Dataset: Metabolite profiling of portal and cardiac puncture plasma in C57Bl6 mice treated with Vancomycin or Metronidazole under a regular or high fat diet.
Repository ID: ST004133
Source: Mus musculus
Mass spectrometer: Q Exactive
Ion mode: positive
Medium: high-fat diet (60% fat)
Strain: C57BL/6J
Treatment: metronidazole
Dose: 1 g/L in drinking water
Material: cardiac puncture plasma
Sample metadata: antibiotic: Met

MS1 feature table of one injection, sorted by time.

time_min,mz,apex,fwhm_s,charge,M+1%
1.92,219.121,5.5e5,4,-,-
1.92,215.163,4.0e5,3,-,-
1.92,540.231,3.8e5,2,-,-
1.92,363.307,3.8e5,2,-,-
1.92,202.114,3.3e5,1,-,-
1.92,245.131,2.9e5,2,-,-
1.92,101.059,2.8e5,2,-,-
1.92,293.193,2.4e5,2,-,-
1.92,159.984,2.3e5,2,-,-
1.92,386.140,2.3e5,2,-,-
1.92,377.323,2.0e5,2,-,-
1.93,253.118,1.9e6,2,1,13
1.93,289.162,1.8e6,2,1,18
1.93,153.090,1.7e6,9,1,11
1.93,234.132,1.5e6,2,-,-
1.93,380.334,1.2e6,2,-,-
1.93,139.075,1.1e6,3,-,-
1.93,784.658,1.1e6,1,-,-
1.93,389.151,9.1e5,2,-,-
1.93,708.445,8.7e5,2,1,33
1.93,280.173,7.2e5,2,-,-
1.93,256.225,6.1e5,2,-,-
1.93,166.085,5.7e5,3,-,-
1.93,438.376,5.7e5,2,-,-
1.93,508.205,5.3e5,3,-,-
1.93,303.178,4.9e5,6,-,-
1.93,452.391,4.9e5,2,-,-
1.93,472.225,4.4e5,2,-,-
1.93,377.168,4.1e5,2,-,-
1.93,152.070,4.0e5,3,-,-
1.93,756.627,4.0e5,2,-,-
1.93,299.145,3.9e5,3,-,-
1.93,306.188,3.9e5,3,-,-
1.93,205.106,3.6e5,2,-,-
1.93,782.644,3.6e5,2,1,62
1.93,209.152,3.3e5,4,-,-
1.93,183.077,3.3e5,2,-,-
1.93,109.064,3.1e5,6,-,-
1.93,149.095,2.5e5,4,-,-
1.93,466.407,2.5e5,2,-,-
1.93,219.158,2.3e5,2,-,-
1.93,156.073,2.2e5,4,-,-
1.93,405.126,2.2e5,3,-,-
1.93,363.152,2.1e5,2,-,-
1.93,201.147,2.0e5,3,-,-
1.93,301.116,3.1e6,3,1,16
1.93,214.179,2.7e6,2,-,-
1.93,333.142,2.5e6,2,1,22
1.93,755.553,1.7e6,2,1,56
1.93,263.147,1.7e6,3,1,18
1.93,243.121,1.7e6,6,1,14
1.93,700.566,9.6e5,2,1,46
1.93,209.116,8.2e5,8,-,-
1.93,167.069,7.5e5,5,-,-
1.93,198.075,6.6e5,2,-,-
1.93,738.527,6.5e5,2,1,70
1.93,424.360,5.5e5,2,-,-
1.93,462.264,5.2e5,2,-,-
1.93,436.230,5.0e5,2,-,-
1.93,344.093,4.7e5,2,-,-
1.93,783.584,4.7e5,2,1,45
1.93,345.142,4.7e5,2,-,-
1.93,212.090,4.6e5,2,-,-
1.93,181.025,4.3e5,3,-,-
1.93,543.373,3.9e5,1,-,-
1.93,359.121,3.9e5,2,-,-
1.93,335.219,3.2e5,3,-,-
1.93,482.402,3.1e5,2,-,-
1.93,331.209,3.1e5,3,-,-
1.93,510.201,3.0e5,2,-,-
1.93,300.287,3.0e5,2,-,-
1.93,766.556,2.8e5,2,-,-
1.93,489.206,2.7e5,2,-,-
1.93,673.280,2.7e5,2,-,-
1.93,433.090,2.5e5,1,-,-
1.93,249.131,2.4e5,2,-,-
1.93,102.709,2.3e5,2,-,-
1.93,197.152,2.3e5,3,-,-
1.93,156.101,2.3e5,3,-,-
1.93,93.069,2.2e5,6,-,-
1.93,559.170,2.1e5,1,-,-
1.93,198.111,1.9e5,2,-,-
1.94,76.272,2.6e6,2,-,-
1.94,668.453,1.7e6,2,1,41
1.94,244.189,1.7e6,3,1,17
1.94,394.219,1.5e6,3,1,22
1.94,226.179,1.3e6,3,1,21
1.94,342.064,1.1e6,2,-,-
1.94,370.059,9.4e5,2,-,-
1.94,76.384,8.9e5,2,-,-
1.94,287.194,7.9e5,3,-,-
1.94,361.136,7.6e5,3,1,30
1.94,173.116,7.5e5,10,-,-
1.94,211.168,7.1e5,2,-,-
1.94,302.230,5.9e5,2,-,-
1.94,242.210,5.6e5,2,-,-
1.94,416.200,5.5e5,2,-,-
1.94,193.158,5.5e5,2,-,-
1.94,76.382,4.7e5,2,-,-
1.94,347.157,4.5e5,3,-,-
1.94,172.169,4.3e5,2,-,-
1.94,261.131,4.3e5,4,-,-
1.94,288.215,4.1e5,3,-,-
1.94,391.147,4.0e5,2,-,-
1.94,191.106,3.8e5,5,-,-
1.94,198.051,3.5e5,2,-,-
1.94,734.572,3.3e5,1,-,-
1.94,235.152,3.3e5,2,-,-
1.94,115.075,3.1e5,3,-,-
1.94,399.175,3.1e5,1,-,-
1.94,278.158,2.8e5,2,-,-
1.94,212.163,2.7e5,2,-,-
1.94,244.225,2.6e5,1,-,-
1.94,285.130,2.5e5,3,-,-
1.94,468.386,2.5e5,1,-,-
1.94,198.148,2.4e5,2,-,-
1.94,242.173,2.1e5,3,-,-
1.94,144.137,2.0e5,2,-,-
1.94,246.058,2.1e6,2,-,-
1.94,258.058,1.3e6,2,-,-
1.94,232.042,8.3e5,1,-,-
1.94,167.106,6.9e5,5,-,-
1.94,216.158,3.8e5,2,-,-
1.94,132.101,3.6e5,3,-,-
1.94,154.085,3.2e5,3,-,-
1.94,326.303,3.2e5,2,-,-
1.94,511.346,3.1e5,3,-,-
1.94,175.147,3.0e5,2,-,-
1.94,273.068,3.0e5,1,-,-
1.94,344.225,3.0e5,12,-,-
1.94,171.614,2.9e5,2,-,-
1.94,256.189,2.9e5,2,-,-
1.94,287.084,2.8e5,1,-,-
1.94,353.229,2.8e5,2,-,-
1.94,328.318,2.7e5,2,-,-
1.94,167.046,2.7e5,2,-,-
1.94,647.153,2.6e5,6,-,-
1.94,230.101,2.2e5,2,-,-
1.95,71.085,7.7e5,3,-,-
1.95,107.070,4.9e5,3,-,-
1.95,180.158,3.7e5,3,-,-
1.95,111.020,3.7e5,3,-,-
1.95,274.199,3.6e5,4,-,-
1.95,247.053,3.3e5,3,-,-
1.95,216.195,3.3e5,3,-,-
1.95,190.143,2.7e5,2,-,-
1.95,230.046,2.3e5,2,-,-
1.95,83.060,9.1e5,4,-,-
1.95,89.059,3.4e5,9,-,-
1.95,304.297,5.7e5,5,1,23
1.95,347.219,5.6e5,3,-,-
1.95,131.533,3.9e5,3,-,-
1.95,332.328,3.0e5,4,-,-
1.95,279.230,2.0e5,3,-,-
1.96,207.158,3.5e6,5,1,11
1.96,224.184,6.8e5,4,-,-
1.96,683.127,4.2e5,4,-,-
1.96,73.064,2.9e5,5,-,-
1.96,682.121,5.8e5,4,-,-
1.96,131.106,4.7e5,5,-,-
1.96,140.106,4.5e5,12,-,-
1.97,140.999,4.1e5,7,-,-
1.97,219.021,2.4e5,4,-,-
1.97,158.026,1.3e6,5,-,-
1.97,286.210,1.1e6,5,1,15
1.97,105.090,4.0e5,4,-,-
1.97,262.178,3.7e5,5,-,-
1.97,130.049,2.9e5,5,-,-
1.98,87.080,3.9e5,4,-,-
1.98,145.060,3.5e5,4,-,-
1.98,182.018,2.9e5,4,-,-
1.98,149.116,2.8e5,8,-,-
1.98,133.085,2.0e5,13,-,-
1.98,269.184,6.8e5,6,-,-
1.98,232.068,5.4e5,6,-,-
1.98,131.117,3.1e5,4,-,-
1.98,188.056,2.1e5,4,-,-
1.98,190.069,2.1e5,4,-,-
1.98,261.088,2.1e5,3,-,-
1.98,170.117,1.9e5,4,-,-
1.99,274.076,1.5e6,9,1,10
1.99,244.062,1.2e6,5,1,14
1.99,283.173,4.1e5,10,-,-
1.99,250.054,3.0e5,4,-,-
1.99,189.063,2.8e5,5,-,-
1.99,190.085,2.6e5,5,-,-
1.99,206.065,3.3e5,4,-,-
2.00,179.039,3.7e5,8,-,-
2.00,334.073,3.0e5,5,-,-
2.01,342.041,3.9e5,9,-,-
2.01,719.051,3.2e5,8,-,-
2.01,450.045,2.5e5,9,-,-
2.01,711.063,1.4e6,8,1,11
2.01,715.057,1.2e6,9,-,-
2.01,446.051,9.8e5,8,-,-
2.01,444.053,7.7e5,9,-,-
2.01,717.054,7.4e5,9,-,-
2.01,336.050,7.3e5,9,-,-
2.01,448.048,6.0e5,6,-,-
2.01,497.057,5.1e5,4,-,-
2.01,285.045,4.9e5,7,-,-
2.01,501.051,4.6e5,9,-,-
2.01,177.042,4.3e5,6,-,-
2.01,391.050,3.4e5,7,-,-
2.01,287.042,3.4e5,8,-,-
2.01,283.048,3.1e5,7,-,-
2.01,442.056,3.1e5,8,-,-
2.01,276.128,2.6e5,8,-,-
2.02,74.096,2.7e6,10,-,-
2.02,338.047,1.4e6,8,-,-
2.02,340.044,1.1e6,9,-,-
2.02,709.066,7.3e5,8,-,-
2.02,499.054,6.8e5,8,-,-
2.02,300.199,5.9e5,23,-,-
2.02,174.050,5.6e5,10,-,-
2.02,256.174,5.5e5,18,-,-
2.02,393.047,3.3e5,8,-,-
2.03,102.127,6.0e5,3,-,-
2.05,85.039,2.3e5,17,-,-
2.06,184.985,2.5e5,11,-,-
2.07,369.349,1.2e6,14,1,35
2.07,460.266,3.3e5,9,-,-
2.07,232.153,9.9e5,8,-,-
2.10,86.096,2.9e5,2,-,-
2.11,250.986,2.6e5,16,-,-
2.11,251.183,2.3e5,17,-,-
2.12,130.060,4.8e5,20,-,-
2.15,144.981,8.2e5,1,-,-
2.15,146.979,4.5e5,1,-,-
2.20,624.442,2.1e5,6,-,-
2.21,144.981,4.8e5,1,-,-
2.21,163.132,1.7e6,6,-,-
2.22,225.998,8.5e5,6,1,9
2.22,206.101,2.5e5,22,-,-
2.24,253.141,3.0e5,7,1,21
2.25,271.152,2.0e6,6,1,15
2.25,289.162,4.9e5,7,1,14
2.25,306.189,2.0e5,10,-,-
2.25,333.188,3.9e5,6,1,17
2.27,371.121,3.3e5,5,-,-
2.28,313.160,1.7e6,4,1,13
2.29,336.235,1.1e6,5,1,22
2.29,372.124,9.2e5,8,-,-
2.29,253.118,4.6e5,5,-,-
2.29,112.075,2.8e5,10,-,-
2.29,195.075,1.9e5,7,-,-
2.30,203.090,2.1e6,7,1,10
2.30,220.117,1.5e6,10,-,-
2.30,380.334,3.7e5,2,1,24
2.30,226.106,2.5e5,6,-,-
2.30,121.064,2.4e5,7,-,-
2.30,173.080,1.6e6,2,1,10
2.30,277.162,1.2e6,2,1,13
2.30,234.132,9.8e5,3,1,11
2.30,159.064,7.8e5,2,1,7
2.30,489.206,4.7e5,3,1,31
2.30,141.054,3.5e5,3,-,-
2.30,149.059,3.3e5,3,-,-
2.30,299.144,3.3e5,3,-,-
2.30,373.137,3.1e5,2,1,23
2.30,135.080,3.0e5,5,-,-
2.30,127.075,2.5e5,3,-,-
2.30,344.093,2.1e5,2,-,-
2.31,151.074,2.6e6,3,1,10
2.31,241.142,2.5e6,3,1,14
2.31,155.069,1.1e6,2,1,10
2.31,315.131,1.0e6,3,1,21
2.31,137.059,8.8e5,3,1,13
2.31,95.085,4.3e5,4,-,-
2.31,150.090,3.8e5,3,-,-
2.31,181.085,2.4e5,5,-,-
2.31,113.059,2.4e5,3,-,-
2.31,186.083,2.3e5,9,-,-
2.31,243.121,3.1e6,2,1,13
2.31,123.080,2.8e6,4,1,10
2.31,173.116,1.7e6,2,1,11
2.31,155.106,1.1e6,3,1,13
2.31,225.111,9.4e5,3,1,9
2.31,256.225,7.9e5,2,1,13
2.31,261.131,5.5e5,3,1,14
2.31,105.090,4.4e5,3,-,-
2.31,190.143,3.3e5,3,-,-
2.31,278.158,3.0e5,3,-,-
2.31,172.169,3.0e5,2,-,-
2.31,416.201,2.7e5,2,-,-
2.31,391.147,2.6e5,2,-,-
2.31,185.030,2.6e5,4,-,-
2.31,265.080,2.5e5,2,-,-
2.31,109.101,2.2e5,2,-,-
2.31,163.074,2.2e5,4,-,-
2.31,152.070,2.1e5,5,-,-
2.31,154.085,2.0e5,3,-,-
2.31,105.069,2.0e5,4,-,-
2.32,211.168,1.6e6,2,1,13
2.32,193.158,1.2e6,2,1,14
2.32,273.251,9.2e5,2,1,14
2.32,242.210,5.9e5,6,1,17
2.32,175.147,5.3e5,2,-,-
2.32,191.127,4.4e5,3,-,-
2.32,197.153,4.4e5,2,-,-
2.32,137.095,4.2e5,4,-,-
2.32,179.142,4.0e5,2,-,-
2.32,211.132,3.7e5,5,-,-
2.32,209.116,3.5e5,10,-,-
2.32,258.204,3.1e5,2,-,-
2.32,345.142,3.1e5,2,-,-
2.32,144.137,3.0e5,2,-,-
2.32,250.176,3.0e5,2,-,-
2.32,386.225,2.6e5,2,-,-
2.32,472.224,2.4e5,2,-,-
2.32,326.303,2.3e5,2,-,-
2.32,119.085,2.2e5,2,-,-
2.32,116.106,2.1e5,2,-,-
2.32,254.209,1.9e5,1,-,-
2.32,263.147,3.5e6,3,1,12
2.32,285.128,1.3e6,3,1,13
2.32,166.085,5.7e5,2,-,-
2.32,87.080,4.3e5,3,-,-
2.32,452.391,4.1e5,3,1,28
2.32,540.231,3.2e5,2,1,37
2.32,466.407,2.9e5,2,1,16
2.32,303.178,2.8e5,2,-,-
2.32,161.131,2.7e5,2,-,-
2.32,81.069,2.6e5,4,-,-
2.32,300.287,2.4e5,2,-,-
2.32,328.318,2.3e5,2,-,-
2.32,346.146,2.1e5,2,-,-
2.32,253.103,1.9e5,4,-,-
2.33,226.179,2.9e6,2,1,13
2.33,141.090,1.2e6,5,-,-
2.33,153.090,1.2e6,3,1,9
2.33,131.106,7.0e5,2,-,-
2.33,73.064,4.4e5,3,-,-
2.33,217.161,2.1e5,2,-,-
2.33,224.184,1.6e6,3,1,15
2.33,246.058,1.4e6,2,1,14
2.33,248.147,1.3e6,6,-,-
2.33,200.163,6.3e5,2,-,-
2.33,377.168,5.0e5,3,1,29
2.33,438.376,4.2e5,3,1,30
2.33,195.101,1.7e6,4,1,14
2.33,308.204,8.3e5,5,1,17
2.33,279.091,3.6e5,2,-,-
2.33,145.060,3.4e5,4,-,-
2.33,252.215,2.9e5,2,-,-
2.34,177.090,1.5e6,4,1,11
2.34,232.068,1.1e6,3,-,-
2.34,230.174,6.3e5,2,-,-
2.34,212.163,5.3e5,2,1,9
2.34,149.116,5.2e5,4,-,-
2.34,424.360,4.4e5,3,-,-
2.34,182.018,3.3e5,3,-,-
2.34,149.095,2.3e5,5,-,-
2.34,334.145,7.7e5,5,1,13
2.34,128.045,6.4e5,3,-,-
2.34,189.063,4.0e5,4,-,-
2.34,171.050,3.3e5,8,-,-
2.34,159.101,2.8e5,5,-,-
2.35,253.052,1.1e6,3,1,10
2.35,276.178,9.3e5,6,1,15
2.35,370.059,7.4e5,2,-,-
2.35,144.981,6.6e5,1,-,-
2.35,186.148,3.7e5,6,-,-
2.35,146.979,2.9e5,1,-,-
2.35,274.076,3.0e6,6,-,-
2.35,369.349,6.5e5,27,-,-
2.35,249.031,3.2e5,3,-,-
2.35,543.372,1.9e5,2,-,-
2.36,139.075,7.4e5,4,1,12
2.36,244.225,3.3e5,3,-,-
2.36,276.128,2.3e5,4,-,-
2.36,160.071,2.2e5,7,-,-
2.36,210.111,2.0e5,5,-,-
2.36,342.064,1.9e6,4,1,15
2.36,128.045,7.9e5,7,-,-
2.36,191.106,3.8e5,3,-,-
2.36,325.038,2.2e5,4,-,-
2.37,203.076,1.0e6,8,-,-
2.37,216.158,5.5e5,7,-,-
2.37,275.079,2.6e5,6,-,-
2.37,144.981,3.5e5,1,-,-
2.37,198.148,3.8e5,5,1,15
2.37,302.230,3.5e5,7,1,17
2.38,132.101,1.2e6,5,-,-
2.38,149.026,9.5e5,7,-,-
2.39,135.101,7.5e5,7,-,-
2.40,361.136,1.0e6,13,-,-
2.41,394.219,3.0e6,6,1,21
2.41,212.090,2.6e5,9,-,-
2.41,362.140,2.1e5,12,-,-
2.42,172.132,1.3e6,6,1,9
2.42,171.148,6.2e5,126,-,-
2.42,370.352,2.2e5,18,-,-
2.42,184.132,3.7e5,8,-,-
2.43,288.214,6.6e5,5,1,16
2.44,219.021,3.0e5,5,-,-
2.45,223.987,3.5e5,61,-,-
2.45,137.070,2.0e5,5,-,-
2.45,202.143,3.6e5,10,-,-
2.45,190.085,3.0e5,5,-,-
